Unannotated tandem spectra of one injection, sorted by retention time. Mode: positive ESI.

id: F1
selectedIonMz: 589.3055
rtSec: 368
mz: [121.0991, 124.0858, 125.0940, 130.0622, 133.0988, 151.1095, 176.1404, 182.0272, 186.0256, 204.0436, 210.0192, 212.0421, 218.1552, 224.0366, 226.0167, 246.1465, 256.0986, 262.1444, 272.1645, 275.1980, 280.0992, 286.1777, 293.2101, 298.1095, 306.1143, 310.1109, 328.1213, 329.1198, 333.2035, 334.1108, 335.1110, 350.1432, 352.1209, 448.2159, 466.2236, 467.2258]
y: [216, 434, 174, 236, 160, 199, 166, 300, 245, 831, 165, 210, 168, 168, 256, 331, 999, 224, 282, 158, 261, 301, 404, 235, 199, 888, 669, 274, 381, 228, 163, 300, 956, 269, 391, 159]

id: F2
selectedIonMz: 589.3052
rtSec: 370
mz: [99.0816, 109.0997, 118.0658, 120.0816, 124.0873, 125.0951, 182.0284, 186.0223, 200.1407, 204.0446, 214.1587, 215.1664, 218.1533, 224.0394, 226.0144, 234.1486, 254.1506, 256.1012, 272.1632, 280.1001, 293.2095, 296.1291, 298.1098, 299.1133, 305.1111, 310.1123, 328.1190, 333.2056, 352.1203, 353.1190, 384.2502, 386.2768, 418.2537, 448.2148, 466.2267, 467.2305]
y: [188, 180, 212, 224, 872, 444, 568, 326, 419, 598, 341, 183, 292, 254, 347, 205, 190, 662, 187, 710, 304, 266, 845, 300, 315, 577, 353, 209, 999, 207, 239, 183, 239, 491, 587, 192]

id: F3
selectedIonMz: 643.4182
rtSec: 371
mz: [133.0646, 233.1123, 331.1877, 333.2033, 334.2059, 335.2179, 336.2218, 337.2295]
y: [24, 22, 69, 999, 243, 219, 33, 23]

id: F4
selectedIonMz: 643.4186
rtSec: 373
mz: [72.0881, 91.0538, 93.0700, 135.0670, 146.9793, 149.1329, 152.1380, 158.1024, 158.9233, 159.0712, 179.1361, 185.0916, 187.0767, 226.1584, 258.0093, 286.0907, 293.9483, 307.9945, 308.1445, 308.6717, 312.1989, 312.2305, 331.1930, 333.2033, 334.2068, 335.2180, 336.2214, 337.2324, 349.2594, 368.0519, 371.1285, 375.1799, 469.1299, 509.2342, 539.1990, 611.2792]
y: [61, 48, 58, 48, 45, 47, 45, 44, 45, 44, 48, 42, 51, 47, 42, 49, 47, 43, 47, 48, 52, 44, 76, 999, 321, 237, 71, 46, 46, 43, 48, 43, 46, 43, 45, 49]

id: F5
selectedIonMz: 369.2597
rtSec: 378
mz: [105.0710, 106.0046, 107.0901, 116.9473, 124.0890, 125.0934, 131.0836, 133.1046, 135.0809, 143.0889, 149.1345, 173.0965, 175.1040, 177.0878, 177.1355, 179.1547, 187.1066, 190.8203, 205.0968, 205.1282, 219.0372, 219.2138, 233.1384, 244.9431, 247.1228, 248.2084, 249.2399, 265.1371, 265.2148, 275.1976, 293.2093, 294.2127, 299.1380, 349.1663, 367.1800, 367.2426]
y: [170, 100, 119, 92, 119, 98, 76, 103, 70, 94, 120, 103, 91, 95, 75, 91, 106, 84, 73, 112, 73, 92, 137, 70, 161, 92, 80, 73, 73, 122, 999, 133, 76, 75, 75, 189]

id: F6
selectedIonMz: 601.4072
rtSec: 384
mz: [93.0700, 95.0830, 152.9557, 155.8459, 157.0892, 216.1577, 219.1741, 270.2210, 289.1740, 291.1937, 292.1948, 293.1986, 294.2042, 315.1982, 331.1900, 332.3166, 333.0733, 333.2024, 334.2069, 335.2096, 336.2242, 339.2844, 340.2915, 349.1685, 426.2262, 434.1262, 483.9760]
y: [21, 22, 25, 20, 24, 21, 21, 20, 46, 755, 140, 60, 23, 35, 25, 22, 25, 999, 210, 42, 28, 76, 70, 29, 20, 24, 23]

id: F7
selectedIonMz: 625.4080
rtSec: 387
mz: [156.0786, 275.1545, 276.1642, 299.1167, 311.1202, 313.1711, 315.1931, 316.1939, 331.1731, 333.2037, 334.2060, 335.1123, 335.2104, 349.1690, 367.1794, 368.1799, 385.1901, 477.9844, 540.0013, 622.0309, 623.0302]
y: [45, 41, 25, 25, 21, 45, 171, 28, 21, 999, 184, 21, 56, 32, 61, 22, 25, 26, 23, 109, 24]

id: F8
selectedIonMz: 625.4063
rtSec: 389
mz: [156.0776, 313.1769, 315.1923, 316.1958, 331.1830, 333.2027, 334.2067, 335.2138, 349.1692, 367.1802, 540.0090, 622.0287, 623.0322]
y: [40, 24, 322, 55, 60, 999, 197, 25, 37, 46, 22, 155, 27]

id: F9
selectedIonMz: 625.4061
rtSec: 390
mz: [89.0560, 133.0805, 156.0771, 202.0392, 251.0887, 275.1517, 293.2171, 310.1438, 311.9459, 313.1703, 315.1919, 316.1937, 317.2053, 328.1498, 331.1526, 331.1883, 331.9497, 332.0893, 333.2035, 334.2059, 335.2114, 349.1651, 350.1727, 351.9885, 355.1773, 357.0747, 367.1810, 368.1802, 475.9850, 478.9838, 540.0025, 541.0028, 558.0047, 559.0149, 622.0295, 623.0305]
y: [45, 49, 57, 48, 45, 57, 63, 52, 45, 60, 780, 144, 82, 56, 54, 110, 50, 51, 999, 314, 53, 50, 51, 47, 68, 52, 123, 55, 79, 52, 114, 66, 67, 56, 779, 251]

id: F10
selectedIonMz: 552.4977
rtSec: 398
mz: [107.0839, 110.0709, 111.1141, 145.0909, 147.1166, 154.9758, 187.0739, 195.0006, 196.8343, 210.9632, 216.7659, 238.7785, 241.1559, 242.2830, 243.2852, 244.2898, 246.0395, 252.0851, 288.0206, 291.2075, 309.0873, 339.1968, 349.1674, 350.1663, 355.1764, 368.1929, 403.2367, 426.1191, 428.2829, 451.2068, 455.4564, 457.1891, 463.2706, 473.3762, 475.2140, 536.3083]
y: [39, 45, 43, 61, 53, 36, 39, 41, 54, 39, 50, 56, 47, 999, 305, 47, 37, 36, 56, 39, 39, 38, 45, 36, 44, 38, 36, 42, 42, 38, 38, 38, 36, 40, 134, 38]

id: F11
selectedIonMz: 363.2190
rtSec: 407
mz: [77.0042, 83.0722, 85.1040, 86.9931, 101.0592, 104.9998, 105.0366, 106.0050, 106.0332, 107.0859, 117.0655, 121.1004, 123.0443, 125.0102, 126.0415, 131.0824, 140.1458, 147.0322, 157.0990, 160.0127, 163.0750, 163.1080, 174.1372, 177.0191, 178.0733, 190.9658, 191.1746, 195.0455, 210.1381, 221.0276, 279.0230, 321.1522, 343.3805, 349.1513, 361.0298, 361.2424]
y: [49, 38, 47, 46, 59, 999, 48, 124, 37, 79, 37, 37, 44, 49, 39, 46, 42, 42, 46, 42, 39, 40, 37, 102, 37, 40, 37, 38, 42, 42, 38, 46, 37, 57, 43, 37]

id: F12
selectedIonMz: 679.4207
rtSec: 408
mz: [144.9920, 145.9951, 263.1956, 264.2009, 313.1800, 314.1801, 315.1786, 316.1813, 317.2078, 318.2078, 339.1975, 349.1414, 349.2264, 353.2146, 365.2056, 367.1621, 382.1756, 383.2132, 385.2011, 386.2049, 387.2004]
y: [174, 31, 95, 24, 796, 157, 35, 27, 198, 37, 21, 48, 43, 22, 31, 40, 27, 20, 999, 260, 58]

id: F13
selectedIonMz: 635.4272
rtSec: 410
mz: [277.2175, 295.2233, 317.2074, 318.2114, 319.2150, 339.1889, 340.1913, 341.2078, 342.2112, 343.2147]
y: [25, 21, 593, 155, 26, 228, 74, 999, 222, 20]

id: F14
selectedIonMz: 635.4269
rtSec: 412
mz: [161.1312, 177.0984, 187.1228, 191.1472, 196.0903, 218.0174, 218.8725, 254.8100, 263.2372, 265.0950, 277.2179, 293.2044, 302.0193, 307.1401, 317.2078, 318.2112, 335.2101, 336.2421, 339.1898, 340.1945, 341.2076, 342.2105, 345.0477, 345.1844, 351.1900, 357.1610, 365.1021, 383.9676, 421.2211, 464.3280, 480.2478, 481.2546, 490.3641, 504.0925, 579.3273, 633.0809]
y: [46, 43, 45, 54, 43, 43, 44, 63, 45, 49, 102, 56, 49, 45, 852, 177, 46, 44, 349, 91, 999, 311, 46, 46, 44, 46, 45, 45, 51, 46, 44, 49, 48, 51, 52, 45]

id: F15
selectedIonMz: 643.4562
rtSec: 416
mz: [105.0672, 106.0374, 124.1140, 133.0645, 134.0041, 143.1079, 157.0966, 158.9133, 189.0259, 195.1025, 239.1320, 240.1075, 258.1499, 311.0839, 317.2068, 317.2527, 317.9471, 318.2075, 319.2236, 327.2375, 332.1646, 332.7083, 337.2236, 347.2170, 349.1455, 349.2338, 350.2367, 351.1747, 351.2451, 372.2745, 391.1650, 398.8933, 545.2911, 557.0709, 558.2515, 561.3979]
y: [63, 51, 49, 55, 47, 61, 54, 57, 51, 100, 86, 52, 47, 51, 285, 81, 52, 164, 56, 47, 52, 56, 47, 47, 85, 999, 270, 86, 120, 52, 47, 65, 50, 53, 51, 77]

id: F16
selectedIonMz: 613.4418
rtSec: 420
mz: [279.2327, 298.2684, 315.1920, 317.2065, 318.2101, 319.2238, 320.2257, 321.2334, 339.1935, 341.2031, 353.2026]
y: [36, 20, 57, 973, 197, 999, 185, 38, 22, 28, 27]

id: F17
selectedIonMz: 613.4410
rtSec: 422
mz: [186.0528, 206.1714, 279.2328, 297.2339, 317.0175, 317.2075, 318.2087, 319.2234, 320.2271, 343.2205]
y: [28, 22, 65, 39, 25, 638, 241, 999, 147, 23]

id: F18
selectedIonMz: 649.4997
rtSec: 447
mz: [88.0327, 89.0578, 95.0887, 98.1329, 121.0610, 129.8936, 156.0765, 184.0736, 185.0734, 201.1189, 216.0171, 228.9922, 249.1235, 289.3478, 297.2394, 298.1930, 309.1710, 317.9218, 319.2223, 320.2245, 321.1782, 321.2391, 322.2422, 325.2296, 346.2450, 346.2746, 348.2466, 349.2998, 351.2497, 351.3328, 352.2486, 353.2345, 403.3362, 455.2991, 647.4387, 647.7305]
y: [36, 30, 40, 29, 30, 38, 34, 101, 43, 39, 38, 32, 33, 36, 36, 29, 31, 30, 276, 80, 36, 999, 260, 161, 36, 34, 32, 30, 277, 30, 96, 38, 29, 33, 40, 30]

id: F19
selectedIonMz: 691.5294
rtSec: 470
mz: [123.1170, 197.1198, 239.0203, 239.1298, 239.2373, 240.1268, 240.2392, 241.0198, 311.1623, 313.2696, 347.1861, 358.2429, 358.7454, 359.2473, 359.7463, 362.2527, 362.7621, 365.2654, 378.2642, 379.2643, 380.2664, 386.2186, 403.2142, 404.2160, 405.2165, 434.2934, 435.2884, 436.2934, 452.3071, 453.2981, 459.2412, 477.2492, 478.2535, 479.2522, 481.2344, 691.5299]
y: [14, 6, 24, 6, 19, 10, 5, 12, 6, 17, 7, 17, 7, 17, 8, 9, 7, 6, 7, 22, 9, 7, 36, 7, 10, 7, 29, 8, 7, 23, 10, 15, 7, 7, 5, 999]

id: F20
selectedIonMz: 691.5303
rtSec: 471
mz: [101.0380, 109.1006, 157.0675, 184.0706, 239.0232, 239.1305, 239.2316, 240.1297, 241.0194, 313.2732, 314.2720, 329.1737, 335.2545, 358.2449, 359.2474, 359.7453, 360.2425, 362.2492, 365.2643, 378.2658, 379.2604, 380.2626, 403.2141, 404.2156, 414.3084, 435.2891, 436.2893, 453.3005, 454.3025, 459.2418, 477.2476, 478.2533, 479.2557, 653.5604, 689.4410, 691.5295]
y: [7, 7, 7, 7, 12, 8, 14, 12, 10, 7, 6, 5, 8, 11, 16, 7, 7, 7, 11, 12, 36, 11, 21, 7, 7, 13, 10, 18, 6, 5, 12, 8, 8, 7, 7, 999]

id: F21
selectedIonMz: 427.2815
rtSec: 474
mz: [93.0680, 97.0743, 99.0765, 119.0983, 135.0161, 135.1178, 141.0699, 142.0728, 144.0893, 149.0421, 150.0170, 155.0847, 164.9820, 165.1634, 177.1274, 185.0915, 185.1185, 189.1296, 189.9233, 189.9698, 190.9960, 218.9989, 225.0534, 233.2323, 267.2648, 272.1882, 274.9304, 287.2315, 289.1890, 302.1712, 324.3329, 337.3181, 363.7356, 425.2699, 425.3478, 427.2823]
y: [92, 92, 78, 59, 107, 70, 92, 63, 83, 80, 69, 71, 124, 71, 185, 69, 60, 68, 64, 69, 59, 61, 73, 58, 85, 78, 63, 60, 76, 89, 158, 83, 61, 70, 60, 999]

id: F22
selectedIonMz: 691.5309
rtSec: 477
mz: [157.0667, 239.2359, 313.2726, 314.2792, 378.2664, 379.2615, 403.2117, 413.3047, 414.3085, 435.2878, 452.3026, 453.2985, 454.2973, 691.5310]
y: [6, 13, 13, 7, 8, 28, 10, 7, 5, 8, 10, 30, 7, 999]

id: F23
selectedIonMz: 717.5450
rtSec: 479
mz: [133.0830, 135.1131, 139.0746, 156.0331, 157.0734, 170.9955, 171.0969, 184.0791, 221.1339, 253.1402, 265.2502, 275.1479, 290.2513, 295.2172, 306.1130, 310.1609, 329.3031, 376.7714, 378.1734, 379.2627, 385.2619, 386.2534, 411.2206, 412.8901, 413.2073, 435.2990, 440.3148, 453.3029, 472.0142, 479.3184, 480.3189, 699.5328, 700.9229, 714.8174, 715.5349, 717.5457]
y: [42, 15, 17, 17, 21, 18, 15, 17, 18, 23, 15, 15, 16, 16, 15, 15, 24, 17, 15, 25, 35, 23, 26, 15, 22, 20, 16, 29, 16, 15, 24, 15, 21, 19, 28, 999]

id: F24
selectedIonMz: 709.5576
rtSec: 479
mz: [83.0504, 156.0680, 157.0645, 239.2437, 313.2713, 339.2959, 353.2656, 354.2682, 355.2701, 363.2675, 376.7752, 378.3383, 379.2809, 379.3311, 380.2845, 381.2861, 412.3114, 413.3109, 438.3270, 439.3233, 677.5571]
y: [20, 21, 44, 20, 41, 32, 971, 306, 34, 30, 21, 22, 999, 55, 304, 53, 41, 31, 41, 43, 32]

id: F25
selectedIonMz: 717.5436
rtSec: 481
mz: [112.1199, 121.0280, 130.9969, 133.0822, 157.0638, 164.9907, 169.0420, 184.0756, 222.2643, 233.1621, 234.9991, 241.1800, 254.1403, 277.2057, 291.2577, 329.3112, 336.0846, 338.3369, 350.2622, 351.0291, 354.1834, 355.1937, 359.1675, 363.2859, 378.2577, 379.2659, 391.2739, 391.3211, 408.3094, 453.2949, 480.3207, 533.3738, 554.5057, 715.4599, 715.5331, 717.5422]
y: [18, 18, 19, 21, 27, 25, 17, 40, 22, 18, 17, 18, 18, 17, 22, 19, 20, 18, 26, 17, 20, 23, 21, 17, 19, 30, 17, 18, 19, 34, 18, 20, 18, 17, 23, 999]

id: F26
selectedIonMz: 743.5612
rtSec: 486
mz: [81.0731, 135.0195, 157.0636, 157.1233, 163.1142, 173.0809, 184.0705, 233.0138, 247.2476, 265.2526, 267.1185, 316.9904, 333.2376, 340.2938, 361.2702, 377.1894, 377.2772, 379.2789, 381.2785, 384.1843, 404.2769, 405.2788, 406.2869, 412.2119, 439.3214, 451.2784, 461.2961, 478.3264, 479.3130, 480.3199, 543.2668, 547.9677, 705.5762, 740.5287, 741.5392, 743.5607]
y: [10, 6, 15, 7, 7, 9, 8, 8, 6, 8, 8, 7, 6, 9, 9, 15, 6, 15, 7, 7, 11, 42, 16, 7, 13, 9, 7, 8, 32, 7, 8, 7, 7, 6, 11, 999]

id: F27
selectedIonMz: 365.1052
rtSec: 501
mz: [67.9432, 85.0314, 130.9993, 133.1010, 140.9636, 144.0845, 145.1124, 149.0178, 156.0939, 157.1014, 160.1183, 163.1410, 177.0189, 195.0254, 209.0041, 213.0239, 216.9706, 218.8724, 223.0893, 239.1040, 241.8322, 261.3021, 286.1341, 286.7633, 289.8180, 294.8280, 300.2528, 311.0509, 311.1982, 317.2912, 347.0990, 349.1697, 363.1814, 363.2844, 365.1043]
y: [71, 96, 103, 74, 44, 90, 84, 87, 75, 68, 86, 75, 74, 65, 65, 77, 70, 83, 86, 67, 70, 80, 67, 58, 46, 102, 58, 97, 51, 68, 96, 86, 93, 46, 999]

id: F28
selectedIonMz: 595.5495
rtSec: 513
mz: [83.0888, 88.9774, 95.0841, 109.0994, 111.0638, 113.0761, 115.0599, 119.0640, 125.1307, 131.0864, 150.1368, 153.1109, 171.0820, 177.1254, 192.1495, 195.1483, 205.1173, 228.1364, 247.2453, 265.1379, 267.2169, 278.9143, 296.2832, 307.9010, 309.2245, 343.2651, 449.2550, 496.1228, 497.2930, 506.9142, 546.4860, 553.2126, 558.1378, 563.3113, 577.5403, 595.5477]
y: [119, 86, 101, 175, 91, 169, 83, 112, 87, 98, 91, 122, 97, 89, 86, 95, 98, 89, 89, 115, 85, 92, 112, 87, 97, 92, 130, 122, 98, 86, 85, 85, 92, 87, 87, 999]

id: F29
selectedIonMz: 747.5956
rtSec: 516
mz: [133.0855, 141.0304, 156.0698, 157.0648, 157.0822, 170.2044, 175.0758, 177.1097, 214.1173, 253.1762, 255.1476, 305.2629, 313.3109, 363.2900, 367.2414, 383.2995, 386.1772, 388.2798, 391.3222, 407.2927, 429.2825, 439.2539, 440.3686, 443.3442, 480.3336, 481.3046, 482.3359, 483.3348, 560.5740, 605.4709, 619.4925, 690.1106, 729.4101, 730.5219, 745.5950, 747.5953]
y: [21, 21, 22, 22, 22, 24, 23, 28, 22, 20, 22, 31, 23, 37, 26, 24, 33, 29, 37, 28, 25, 29, 23, 22, 22, 25, 31, 20, 21, 27, 21, 20, 23, 21, 32, 999]

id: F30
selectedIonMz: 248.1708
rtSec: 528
mz: [102.0941, 107.0619, 110.0345, 119.0844, 124.0876, 125.0935, 125.8465, 131.0850, 135.0360, 141.0643, 148.0915, 149.0899, 153.0432, 165.1137, 187.1248, 189.1152, 199.0487, 205.1616, 206.1395]
y: [66, 236, 72, 67, 999, 77, 62, 80, 70, 69, 237, 84, 74, 219, 100, 58, 90, 44, 66]

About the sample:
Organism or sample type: Homo sapiens
Acquired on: maXis
Study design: Human breast milk was extracted with different solvents (methanol and ethanol at 50% and 80%) to compare extraction efficiency. Samples were analysed by C18 reversed-phase UHPLC-MS/MS in positive mode.
Method: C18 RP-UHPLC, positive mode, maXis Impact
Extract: 50% methanol
Material: breast milk
Data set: Breast Milk metabolomics - Solvent Screen - take 2
